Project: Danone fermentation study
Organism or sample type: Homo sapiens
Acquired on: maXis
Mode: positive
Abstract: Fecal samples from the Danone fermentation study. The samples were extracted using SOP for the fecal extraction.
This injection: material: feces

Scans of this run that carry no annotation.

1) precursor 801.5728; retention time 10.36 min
m/z: 87.0425,99.0819,101.0694,117.0894,175.1297,233.1758,262.2564,273.1833,331.2088,438.2881,467.3095,467.8088,496.3342,505.3383,554.3765,554.8861,563.3740,612.9183,621.4198,679.4520,737.5062,795.5380,796.2240,798.5962,799.5772,799.6233,799.9180,801.5739
I(rel): 160,174,240,271,234,253,160,153,201,232,321,187,238,205,236,199,182,189,205,178,199,232,205,245,280,253,158,999

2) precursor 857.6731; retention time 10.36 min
m/z: 87.0488,242.2778,283.2641,284.2575,286.1863,337.1127,368.9991,541.3972,687.1065,762.7427,795.5334,802.5492,802.8749,803.2062,803.5516,803.8780,804.2361,836.2272,853.5721,853.6286,853.6771,853.7555,854.2271,854.5820,854.6460,855.6171,855.8964,857.6653
I(rel): 37,37,55,34,34,57,40,36,32,34,40,33,122,112,60,38,45,34,130,53,38,39,34,61,50,77,49,999

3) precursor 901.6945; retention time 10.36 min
m/z: 87.0417,206.1448,242.2844,283.2638,284.2664,337.1033,409.2520,559.5191,560.5241,587.5466,615.4278,663.4879,701.5069,820.5418,897.7284,897.9669,898.3052,898.6306,898.6821,898.7634,898.9655,899.2739,899.6338,899.7907,899.9536,900.1048,900.1277,901.6963
I(rel): 88,40,62,97,71,79,40,59,40,57,67,49,49,44,55,80,109,123,62,95,56,112,387,44,208,56,75,999

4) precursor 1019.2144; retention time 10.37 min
m/z: 87.0405,99.0784,117.0886,186.1202,233.1740,244.1699,447.2874,505.3334,561.3595,621.4204,622.4239,679.4539,737.4887,738.5001,795.5406,853.5903,911.6269,969.6716,994.6911,995.6953,1015.2023,1015.7086,1016.2288,1016.7319,1017.1162,1017.2336,1017.6842,1019.2108
I(rel): 15,14,11,9,9,8,12,13,8,17,11,14,24,12,14,14,8,14,14,12,47,43,132,142,9,98,160,999

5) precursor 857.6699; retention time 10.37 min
m/z: 87.0416,117.0931,157.1033,186.1309,196.1725,278.2545,283.2639,284.2658,325.7170,467.3203,525.3685,560.1204,795.5510,802.8989,803.2316,803.5547,803.9011,837.0475,853.5897,853.6415,854.5858,854.6526,854.6973,855.0709,855.5837,855.6519,855.7031,857.6681
I(rel): 53,57,54,100,37,40,43,47,34,38,44,39,34,110,190,137,54,36,53,38,80,41,39,68,51,57,72,999

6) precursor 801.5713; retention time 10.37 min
m/z: 87.0435,99.0797,215.1460,247.8308,267.1766,273.1860,383.2737,389.2567,409.7735,438.2867,467.3085,467.8109,485.2893,496.8327,563.3756,621.4116,679.4572,737.5048,738.5129,795.5396,795.9086,796.5580,798.5834,799.2184,799.6368,799.9152,801.5717
I(rel): 250,200,131,101,175,106,111,134,201,164,115,114,165,180,120,147,219,219,151,337,126,183,106,101,172,134,999

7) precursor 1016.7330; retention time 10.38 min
m/z: 87.0420,117.0894,331.2003,389.2468,447.2928,448.3020,505.3325,563.3731,564.3818,621.4127,679.4640,680.4658,737.5059,738.5184,795.5405,796.5515,853.5795,854.5861,911.6246,912.6337,969.6785,994.6898,995.1701,1013.7492,1014.2491,1014.7387,1015.1993,1016.7310
I(rel): 133,259,78,231,240,101,185,133,88,311,248,128,350,105,243,107,188,73,192,137,130,90,138,139,86,123,243,999

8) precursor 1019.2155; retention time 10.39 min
m/z: 87.0427,99.0796,117.0883,233.1770,389.2447,447.2906,505.3443,563.3713,621.4171,679.4648,737.5017,739.5007,795.5422,853.5852,854.5901,911.6211,912.6342,969.6731,994.6780,995.6873,1015.2043,1015.7068,1015.7969,1016.2267,1016.7314,1017.2321,1017.6801,1019.2096
I(rel): 17,23,10,9,10,9,11,18,17,13,26,8,19,20,14,15,9,10,8,8,25,29,9,127,126,97,145,999

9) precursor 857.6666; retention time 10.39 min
m/z: 87.0424,175.1274,226.9557,283.2596,359.2178,720.6045,786.5500,795.5522,801.5959,802.8968,803.2170,803.5481,803.9024,809.1453,845.2415,853.5573,853.6505,853.7369,853.9089,854.3550,854.5680,854.6165,854.7131,855.5392,855.5811,855.6229,855.6570,857.6663
I(rel): 43,44,39,62,39,35,25,30,28,133,94,62,36,26,38,63,47,32,36,38,70,45,55,32,40,43,45,999

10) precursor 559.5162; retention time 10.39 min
m/z: 119.0889,132.9830,141.0162,177.1017,203.1855,226.9473,234.1558,242.2870,274.2226,291.1101,306.2730,308.2905,329.1546,337.1015,383.8713,407.3316,457.2722,473.8766,509.2551,515.3099,518.9862,556.3337,556.4102,556.5411,557.2999,557.4458,557.8785,559.5187
I(rel): 31,39,34,37,48,27,25,51,31,26,26,26,28,28,30,25,52,40,35,87,25,33,39,30,33,34,28,999

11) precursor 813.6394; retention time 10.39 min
m/z: 87.0422,117.0895,153.1376,153.1595,255.1505,283.2632,284.2633,287.1631,468.3156,476.3235,527.3370,535.4249,665.0021,791.5533,791.9445,792.0372,792.3994,809.5582,809.6867,810.2109,810.6041,810.6827,811.0399,811.2019,811.6088,811.6649,812.0588,813.6443
I(rel): 104,35,121,31,31,58,57,40,38,33,34,33,36,39,49,33,33,33,56,45,38,35,32,35,72,36,49,999

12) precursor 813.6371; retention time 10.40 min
m/z: 101.0708,153.1420,175.1340,283.2625,305.8733,337.0944,411.7795,467.5644,552.8824,728.5038,758.0223,779.0325,791.5205,793.4899,809.5382,809.5944,809.6827,810.5220,810.5688,810.6212,810.6942,811.4651,811.6074,811.6643,811.7304,811.8759,812.0555,813.6467
I(rel): 46,37,27,65,32,28,28,30,31,28,33,30,29,31,43,67,62,36,33,46,41,28,42,36,40,33,128,999

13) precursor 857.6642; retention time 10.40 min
m/z: 101.0969,196.1690,267.1858,283.2424,283.2619,284.2647,291.2123,305.8665,325.2201,337.1141,425.2795,467.3203,554.3749,802.5314,802.8931,803.2191,803.5560,803.8826,853.5375,853.5890,853.6399,853.7136,854.6035,854.7075,855.6404,855.9258,856.0841,857.6683
I(rel): 33,32,26,49,38,60,27,26,25,36,35,27,36,33,45,155,82,65,37,49,32,44,71,26,60,30,72,999

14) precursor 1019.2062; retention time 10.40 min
m/z: 99.0778,117.0899,157.1035,157.1194,355.2429,389.2571,447.2964,505.3340,563.3755,564.3726,621.4142,679.4581,680.4738,737.5045,795.5437,853.5948,911.6497,970.6590,994.6800,995.1853,1015.1955,1015.2478,1015.7331,1016.2311,1016.7225,1017.2385,1017.6885,1019.2117
I(rel): 15,19,19,11,12,11,27,11,15,11,39,22,16,35,36,25,13,12,32,13,11,13,28,98,67,71,141,999

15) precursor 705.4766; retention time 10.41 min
m/z: 87.0433,101.0932,115.0766,175.1326,203.1255,283.2608,316.2057,365.1369,366.1386,371.2389,438.2826,554.3717,561.3610,567.3906,622.4251,686.8007,687.1457,687.4693,687.7983,702.4333,702.5301,702.5745,703.5101,703.5505,703.6435,703.7715,703.8076,705.4752
I(rel): 43,45,51,45,45,61,75,999,146,49,57,71,52,42,42,270,125,142,92,42,89,46,57,76,73,54,57,548

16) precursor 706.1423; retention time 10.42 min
m/z: 81.0315,87.0439,117.0903,215.1522,273.1946,285.8528,291.2101,365.1345,366.1398,419.2547,503.3201,647.4064,663.4623,686.8002,687.1353,687.4651,687.5148,687.8066,687.8427,688.1394,699.1589,703.5361,703.8210,704.1500,704.4846,706.1443
I(rel): 66,111,56,81,40,68,41,999,99,67,38,37,42,175,196,114,41,54,45,68,40,52,94,68,260,784

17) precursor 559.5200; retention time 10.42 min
m/z: 90.9737,221.1318,242.2681,255.2377,261.1483,310.3072,325.2043,337.0987,376.1606,405.0898,429.7383,443.2285,457.2629,469.3110,478.5274,500.9952,513.0154,515.3251,515.3872,516.4272,519.0107,542.4947,555.4230,556.4025,557.3622,557.4234,557.4725,559.5188
I(rel): 20,16,12,11,14,11,16,9,11,15,9,9,11,12,14,12,14,42,22,15,10,11,11,12,14,29,28,999

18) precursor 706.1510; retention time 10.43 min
m/z: 81.0297,87.0428,115.0748,117.0919,175.1308,186.1259,203.1288,229.1424,255.1540,283.2600,305.1984,365.0199,365.1365,366.1442,437.7896,467.3159,661.4597,662.9384,686.8019,687.1422,687.4894,703.6354,703.8109,704.1509,704.4752,704.5577,704.6328,706.1451
I(rel): 48,64,47,71,57,62,96,47,55,48,60,54,999,139,58,55,51,68,177,131,87,75,115,84,169,58,53,806

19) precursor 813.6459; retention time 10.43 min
m/z: 87.0418,90.9759,117.0899,283.2611,284.2691,287.1758,337.1110,445.2889,467.3047,557.4118,574.8984,609.5057,627.9908,656.6078,809.5526,809.6447,809.7153,810.0703,810.2373,810.5300,810.5777,810.7144,810.8991,811.3257,811.5405,811.6356,812.0543,813.6432
I(rel): 42,23,24,59,39,21,27,16,17,18,18,17,18,32,22,42,21,25,21,18,28,16,42,16,24,60,50,999

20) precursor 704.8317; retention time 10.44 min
m/z: 87.0427,115.0740,117.0865,258.1772,283.2640,313.2071,365.0860,365.1333,366.1434,496.3411,501.3144,679.4610,686.8154,687.1350,701.5327,702.5499,702.6187,703.0037,703.1583
I(rel): 94,83,58,63,57,81,115,999,236,70,70,88,63,86,100,70,54,73,54

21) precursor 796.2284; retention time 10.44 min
m/z: 87.0416,99.0782,175.1326,215.1443,233.1719,247.8290,267.1755,302.2097,305.8764,325.2183,363.9134,438.2965,447.2890,464.8326,467.3073,496.3332,505.3296,525.3472,554.3714,563.3721,583.3898,621.4143,679.4603,737.5054,747.4832,793.4940,794.4885,794.5383
I(rel): 247,240,476,215,251,220,210,199,249,370,222,233,290,201,469,203,229,290,434,409,375,263,254,315,254,999,569,300

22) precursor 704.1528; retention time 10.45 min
m/z: 87.0425,117.0901,229.1377,233.1700,258.1683,267.1759,331.2125,365.1362,366.1372,380.2405,421.9501,613.4133,621.4089,661.9847,686.8098,701.1657,701.3967,701.5231,702.0074,702.1680,702.4867,704.1510
I(rel): 183,87,53,65,51,57,48,999,163,51,45,46,52,50,51,49,90,61,48,48,65,146

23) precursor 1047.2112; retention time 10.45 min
m/z: 87.0431,117.0903,423.3977,429.2794,447.3090,506.3315,672.9951,679.4547,685.1624,803.9188,853.6079,911.6262,931.6599,938.0006,967.6658,969.6827,970.7032,1017.6644,1018.6747,1019.2060,1023.7014,1024.6984,1042.7640,1044.2129,1044.7382,1045.2532,1045.7081,1047.2119
I(rel): 117,70,28,35,28,27,38,34,39,28,49,36,27,30,33,29,26,29,29,35,34,29,30,211,156,152,54,999

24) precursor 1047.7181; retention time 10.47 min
m/z: 87.0425,117.0895,186.1231,200.1163,203.1236,287.1766,360.2349,445.2650,530.3708,615.4343,649.4211,679.4781,737.4977,815.5435,1018.7006,1019.2277,1019.7447,1023.6882,1024.2072,1024.6813,1044.2295,1044.7327,1044.8329,1045.0450,1045.2521,1045.6837,1045.7501,1047.7211
I(rel): 97,40,37,27,65,25,26,25,25,25,52,42,29,31,38,28,39,45,62,54,157,169,34,27,132,43,86,999

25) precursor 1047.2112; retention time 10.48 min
m/z: 87.0439,101.0944,156.0906,233.1759,244.1707,284.1754,302.1860,337.1165,503.3185,591.3602,690.4842,708.4238,793.5232,823.5347,853.5886,879.3742,964.8702,987.2232,1018.7025,1023.7009,1024.1510,1024.2147,1024.7107,1044.2261,1044.6494,1044.7278,1045.2504,1047.2029
I(rel): 111,36,21,22,28,24,20,21,26,28,30,21,29,21,31,22,28,25,54,62,28,27,50,148,23,219,237,999

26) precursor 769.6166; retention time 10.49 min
m/z: 87.0430,102.0783,144.0766,175.1071,175.1316,203.1164,252.1693,283.2616,284.2596,365.1609,427.2440,485.2939,487.3002,559.5147,630.5444,659.4264,765.6613,766.4991,766.5560,766.6478,766.9102,767.0544,767.1896,767.5292,767.5832,767.6320,768.0168,769.6155
I(rel): 37,23,24,17,17,19,26,60,36,23,18,26,42,20,32,20,26,19,26,27,17,23,20,47,30,40,35,999

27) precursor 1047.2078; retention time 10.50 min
m/z: 87.0422,117.0898,203.1234,429.2809,447.2840,505.3034,591.3708,679.4562,719.4847,737.5023,741.4895,855.5989,912.6315,1018.7003,1023.7444,1024.2048,1024.7179,1025.1840,1043.2725,1043.5508,1044.2316,1044.6549,1044.7263,1044.9482,1045.1272,1045.2437,1045.6307,1047.2089
I(rel): 76,21,32,21,19,22,24,19,32,20,19,22,21,19,22,51,44,20,34,19,201,26,252,20,20,193,23,999

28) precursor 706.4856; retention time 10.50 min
m/z: 81.0305,87.0428,99.0791,117.0898,175.1304,186.1214,215.1489,233.1745,244.1624,247.8269,258.1666,267.1776,287.1897,302.2101,315.2009,325.2213,331.2231,365.1360,366.1364,389.2565,447.2956,467.3137,699.4988,703.8172,704.1562,704.4899,704.8307,706.4823
I(rel): 35,97,24,38,54,35,36,57,25,32,22,42,23,26,26,35,22,340,58,31,23,31,24,99,101,106,149,999

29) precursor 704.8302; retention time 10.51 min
m/z: 81.0310,87.0437,117.0891,157.1246,175.1297,200.1267,291.2249,305.8731,325.2181,344.8987,365.1348,366.1400,371.2467,438.2908,445.2757,447.2909,467.3118,467.8103,505.3365,525.8567,621.4001,701.5002,704.8248
I(rel): 130,268,168,114,195,111,112,136,159,104,999,277,143,118,97,128,161,102,119,111,103,135,300

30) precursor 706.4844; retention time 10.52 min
m/z: 81.0289,87.0421,117.0890,175.1312,186.1217,200.1203,233.1733,247.8328,267.1765,286.8562,305.8696,325.2188,364.2523,365.1351,366.1368,371.2398,389.2517,417.2479,438.2942,621.4092,679.4580,703.8106,704.1523,704.4809,704.8293,706.4835
I(rel): 43,76,42,35,25,28,43,24,19,19,21,24,22,261,62,19,26,18,23,22,25,78,93,103,105,999

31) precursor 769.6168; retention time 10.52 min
m/z: 101.0677,157.1196,209.2606,283.2568,284.2648,309.2968,310.2092,360.7520,389.0312,417.2292,560.6391,661.9346,690.0045,706.6087,711.1235,711.5878,730.5201,765.5969,765.6553,765.7864,766.0196,766.2432,766.5451,766.6702,767.5855,767.6454,767.8732,769.6185
I(rel): 41,17,12,33,18,12,15,12,12,12,14,12,13,17,12,11,11,22,35,12,18,17,45,19,50,27,14,999

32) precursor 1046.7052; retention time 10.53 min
m/z: 87.0429,99.0814,115.0791,117.0894,146.9070,175.1300,206.1369,291.2115,292.2227,341.1930,445.2915,621.4221,649.4024,662.4091,679.4646,719.4813,853.5793,854.6065,911.6264,1023.6949,1024.2073,1024.7136,1042.7723,1043.2598,1044.2217,1044.6202,1044.7284,1046.7073
I(rel): 55,42,19,66,21,24,22,22,21,23,20,27,25,21,23,20,24,39,26,54,91,47,21,26,102,21,138,999

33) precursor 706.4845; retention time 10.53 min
m/z: 81.0296,87.0424,99.0791,101.0956,117.0896,157.1214,175.1330,186.1234,215.1456,233.1765,247.8271,267.1777,286.8596,325.2229,365.1357,366.1417,409.2680,447.3004,467.3161,505.3386,670.4600,679.4541,699.1610,703.8218,704.1544,704.4894,704.8300,706.4851
I(rel): 36,38,24,17,77,23,18,27,25,18,16,19,19,30,201,27,29,22,24,21,16,19,31,51,78,105,62,999

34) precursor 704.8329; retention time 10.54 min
m/z: 81.0298,87.0427,99.0799,117.0888,186.1266,229.1470,247.8298,248.1620,267.1759,325.2173,363.9099,365.1378,366.1295,380.2523,389.2594,409.2649,447.2931,467.3106,467.8099,505.3306,621.4207,679.4606,699.1639,701.5392,702.4879,704.8281
I(rel): 175,336,161,331,201,151,243,154,195,154,153,999,179,191,151,262,241,259,203,190,224,286,201,180,156,208

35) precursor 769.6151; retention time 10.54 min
m/z: 87.0421,99.0855,121.0991,145.0854,157.1274,264.1849,270.7061,283.2674,284.2648,336.7241,338.1083,365.1359,366.2500,374.9922,418.2645,478.3571,487.3054,513.3749,765.5147,765.5864,766.4937,766.6747,767.2507,767.5530,767.5995,767.6693,768.0239,769.6171
I(rel): 16,15,16,13,12,14,13,62,15,12,12,16,12,12,11,12,12,28,13,14,11,25,16,24,26,13,15,999

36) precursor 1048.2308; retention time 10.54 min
m/z: 87.0424,203.1301,621.4183,680.4632,737.4897,738.5120,951.6562,1023.6899,1024.1981,1024.6975,1044.2395,1044.6715,1044.7272,1045.2493,1045.7458,1046.2468,1046.4323,1046.5280,1046.7061,1048.2291
I(rel): 36,24,23,20,21,20,19,27,33,37,51,40,112,163,88,116,20,20,615,999

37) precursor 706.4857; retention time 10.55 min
m/z: 81.0290,87.0423,99.0790,117.0904,175.1317,186.1228,215.1458,233.1773,244.1664,247.8317,267.1795,305.8723,306.2045,325.2189,331.2177,365.1365,366.1405,371.2421,409.2711,438.2924,505.3309,554.3766,679.4648,703.8273,704.1537,704.4935,704.8333,706.4858
I(rel): 19,53,31,43,33,23,19,16,23,27,27,30,22,24,17,152,35,16,22,22,26,17,29,32,54,108,95,999

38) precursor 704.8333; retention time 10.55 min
m/z: 81.0291,87.0420,99.0781,101.0961,117.0889,175.1338,215.1446,247.8270,267.1834,273.1880,325.2181,365.1364,366.1390,380.2460,383.2596,389.2548,429.2849,447.2934,496.3329,505.3350,525.3506,621.4241,641.4324,679.4652,701.6136,703.0208,704.8315
I(rel): 155,237,135,155,260,268,140,99,153,116,103,999,166,142,116,122,112,161,141,149,122,167,107,110,106,109,310

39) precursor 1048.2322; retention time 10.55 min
m/z: 87.0428,115.0750,117.0900,203.1248,389.2516,621.4093,679.4627,737.5074,795.5423,803.5718,853.5942,911.6260,969.6676,994.6789,1023.7118,1024.1921,1024.7106,1025.2133,1044.2294,1044.7344,1045.2533,1045.7466,1046.1404,1046.2540,1046.4240,1046.7098,1048.2347
I(rel): 63,16,34,16,18,19,20,26,23,16,17,20,19,19,44,20,24,16,69,100,84,103,16,79,16,507,999

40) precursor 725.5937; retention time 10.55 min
m/z: 87.0435,200.1243,214.1386,313.1989,322.9662,337.0794,337.1068,413.2859,417.2514,429.2801,439.2096,611.9037,663.4664,685.4423,686.4384,687.4529,688.4464,705.4673,705.8123,706.4731,706.8418,707.1575,722.5176,722.6317,723.5368,723.5809,723.6338,725.5908
I(rel): 29,29,43,30,29,39,36,29,29,28,53,28,67,890,436,43,30,58,35,69,31,29,59,52,60,41,32,999

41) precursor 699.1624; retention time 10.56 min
m/z: 81.0301,87.0427,99.0785,115.0754,117.0896,157.1095,175.1330,186.1255,200.1192,248.1595,291.2207,325.2266,331.2083,351.2249,389.2504,437.2811,438.2960,447.2930,467.8164,496.3302,525.3536,560.5177,563.3702,621.4109,695.4761,695.9770,696.4904,696.9752
I(rel): 872,933,543,700,999,578,740,381,411,436,360,360,401,360,528,386,401,411,381,619,411,406,730,370,365,482,457,391

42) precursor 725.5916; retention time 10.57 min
m/z: 148.1634,175.0406,272.1850,285.8595,337.1082,365.1318,495.2703,536.9105,587.5527,623.2523,663.4571,685.0375,685.3345,685.4359,686.4391,687.4573,703.4368,705.4691,706.1475,706.4996,706.8189,707.1527,722.5287,722.6241,723.4929,723.5585,723.5960,725.5894
I(rel): 20,21,22,23,28,29,19,20,20,22,20,23,22,482,259,49,20,43,96,124,99,42,32,50,33,26,24,999

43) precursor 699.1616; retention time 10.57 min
m/z: 81.0293,87.0425,117.0903,175.1299,186.1219,215.1454,233.1737,244.1449,244.1651,247.8343,267.1798,311.2955,331.2146,389.2486,409.2574,409.7689,438.2830,447.3001,467.3138,505.3470,554.8806,559.5182,563.3781,603.4017,679.4665,680.4525,696.1169,696.4761
I(rel): 259,459,999,689,325,474,573,241,332,437,456,226,230,321,266,252,426,558,408,263,281,270,416,270,255,252,230,664

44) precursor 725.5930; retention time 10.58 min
m/z: 87.0386,117.0923,203.1344,233.1716,282.2798,284.2743,495.2632,663.4515,685.3008,685.3676,685.4353,686.4406,687.4374,706.1500,706.4832,706.8220,721.6064,722.4978,722.5274,722.5881,722.6257,722.6622,723.0306,723.1470,723.2544,723.5093,723.5714,725.5912
I(rel): 19,33,16,22,14,39,22,23,15,31,378,219,61,91,103,87,20,31,40,20,29,16,17,18,15,18,23,999

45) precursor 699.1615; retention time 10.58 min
m/z: 81.0307,87.0432,99.0790,101.0951,117.0896,186.1243,233.1742,247.8322,264.1859,267.1805,273.1907,284.8768,305.8763,389.2456,409.2759,438.2873,439.2877,447.2921,467.3190,496.8359,505.3332,524.3466,525.3578,563.3846,621.4118,661.4693,679.4659,695.4916
I(rel): 415,640,580,336,663,999,484,336,345,359,732,396,470,585,428,695,382,686,355,387,585,364,562,548,797,392,456,405

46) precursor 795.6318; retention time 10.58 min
m/z: 99.0808,101.0969,115.0741,117.0920,157.1226,186.1244,267.1789,273.1897,305.8738,313.1976,351.2252,380.2433,389.2499,409.2664,409.7731,438.2928,438.7871,447.2955,467.3143,496.3357,505.3340,559.5214,583.3861,679.4687,737.4893,738.5076,793.4993,795.6327
I(rel): 210,133,118,133,170,179,185,197,128,138,111,133,180,158,107,274,149,321,168,190,108,118,123,177,155,115,503,999

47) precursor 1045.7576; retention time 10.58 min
m/z: 87.0437,117.0913,157.1058,157.1240,387.2445,417.2637,447.2943,505.3319,531.2903,563.3723,621.4187,679.4586,737.5040,738.5067,795.5452,803.2272,851.5831,853.5829,911.6288,969.6645,1023.6920,1024.1908,1041.7375,1042.2513,1042.7749,1043.7672,1044.2516,1045.7550
I(rel): 290,256,121,109,100,109,121,205,94,179,119,230,190,173,234,98,102,288,102,102,138,181,126,187,130,100,366,999

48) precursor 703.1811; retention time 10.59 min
m/z: 87.0443,101.0952,117.0901,175.1321,215.1441,233.1740,244.1669,247.8231,267.1748,273.1828,287.1869,305.8736,344.8999,363.9140,365.1347,389.2491,438.2910,438.7906,447.2946,467.3065,496.3311,505.3330,563.3784,621.4189,679.4561,699.4811,699.9835,700.4911
I(rel): 412,244,412,262,476,280,238,294,360,264,262,412,226,320,999,370,328,446,551,240,376,440,284,503,536,529,376,402

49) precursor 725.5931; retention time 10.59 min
m/z: 81.0353,87.0427,101.0726,227.8151,283.2614,284.2693,312.8922,383.1449,439.2105,685.4380,686.4366,687.4436,704.9900,705.4568,706.1494,706.4850,706.8290,707.1428,707.4851,722.5031,722.5950,722.6373,723.0120,723.5031,723.5409,723.5911,724.0468,725.5904
I(rel): 15,20,14,15,14,18,12,17,16,383,165,29,16,18,87,95,81,25,15,39,17,36,13,21,16,51,18,999

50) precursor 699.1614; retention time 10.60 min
m/z: 81.0299,99.0820,117.0902,175.1335,186.1218,215.1463,244.1681,247.8305,286.8562,342.2179,371.2409,380.2317,387.2311,389.2533,409.2722,409.7737,438.2884,447.2912,467.3103,496.8439,505.3317,554.3657,563.3708,621.4122,695.2222,695.4852,696.4769,697.6462
I(rel): 880,734,491,841,982,644,728,457,451,525,638,474,440,999,593,463,993,914,661,508,474,435,531,768,451,548,774,446

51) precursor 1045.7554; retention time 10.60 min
m/z: 87.0421,99.0818,101.0994,117.0906,175.1308,261.1763,316.7166,417.2502,447.2950,621.4239,622.4297,679.4553,680.4704,737.5065,738.5051,795.5535,853.5914,854.5834,911.6304,969.6788,1023.7031,1024.1992,1027.7231,1042.7693,1043.2502,1043.7478,1044.2301,1045.7574
I(rel): 192,160,122,170,216,125,120,116,267,293,179,221,116,321,131,247,133,157,140,142,186,214,153,138,122,157,617,999
